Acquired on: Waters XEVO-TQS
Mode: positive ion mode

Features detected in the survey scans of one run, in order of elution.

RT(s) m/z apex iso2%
195 267.681 8.7e6 -
195 251.040 8.1e6 -
195 269.474 7.7e6 -
195 226.462 7.5e6 -
195 228.126 4.0e6 -
195 227.614 3.2e6 -
197 235.935 1.5e7 -
197 235.487 1.3e7 -
197 227.422 7.9e6 -
197 120.854 6.6e6 -
197 179.866 4.9e6 -
197 277.026 4.9e6 -
197 198.684 4.6e6 -
197 198.748 4.4e6 -
197 110.677 3.9e6 -
197 177.050 3.8e6 -
197 122.838 3.4e6 -
199 140.183 1.5e7 -
199 244.896 8.6e6 -
199 250.784 7.3e6 -
199 154.968 7.0e6 -
199 120.982 6.8e6 -
199 269.602 6.7e6 -
199 252.960 6.2e6 -
199 252.320 5.3e6 -
199 199.004 5.0e6 -
199 237.919 4.8e6 -
199 246.496 4.0e6 -
201 234.015 1.4e7 -
201 250.720 8.6e6 -
201 250.464 8.3e6 -
201 250.912 8.1e6 -
201 269.666 8.1e6 -
201 250.336 7.6e6 -
201 252.640 6.8e6 -
201 154.456 6.2e6 -
201 253.024 6.2e6 -
201 120.598 5.6e6 -
201 121.046 5.5e6 -
201 246.752 4.8e6 -
201 227.806 4.4e6 -
201 155.288 3.8e6 -
201 198.620 3.8e6 -
203 233.439 1.6e7 -
203 233.951 1.5e7 -
203 234.079 1.3e7 -
203 235.231 9.1e6 -
203 154.904 9.0e6 -
203 250.528 7.0e6 -
203 163.289 5.7e6 -
203 120.726 5.6e6 -
203 237.407 5.2e6 -
203 155.352 4.5e6 -
203 121.174 4.5e6 -
203 270.178 4.3e6 -
203 171.930 4.3e6 -
203 208.925 3.9e6 -
203 246.304 3.8e6 -
203 208.797 3.4e6 -
205 161.817 4.3e7 -
205 161.881 4.2e7 -
205 162.137 3.3e7 -
205 162.329 1.1e7 -
205 236.063 1.1e7 -
205 244.832 9.7e6 -
205 244.640 9.0e6 -
205 250.976 7.8e6 -
205 154.712 7.6e6 -
205 245.024 7.5e6 -
205 252.768 6.8e6 -
205 250.400 6.7e6 -
205 235.167 6.5e6 -
205 236.191 6.3e6 -
205 252.256 6.1e6 -
205 103.508 5.9e6 -
205 155.992 5.8e6 -
205 110.997 5.5e6 -
205 121.110 5.5e6 -
205 246.624 5.2e6 -
205 120.470 5.2e6 -
205 61.009 5.1e6 -
205 237.791 4.8e6 -
205 173.594 4.6e6 -
205 237.599 4.4e6 -
205 162.521 4.0e6 -
207 161.753 4.4e7 -
207 161.945 4.3e7 -
207 161.625 3.9e7 -
207 162.073 3.9e7 -
207 180.826 3.8e7 -
207 161.369 3.1e7 -
207 163.865 2.4e7 -
207 163.993 2.1e7 -
207 163.929 2.0e7 -
207 181.275 1.6e7 -
207 233.631 1.6e7 -
207 233.375 1.5e7 -
207 235.423 1.4e7 -
207 235.871 1.4e7 -
207 179.418 9.4e6 -
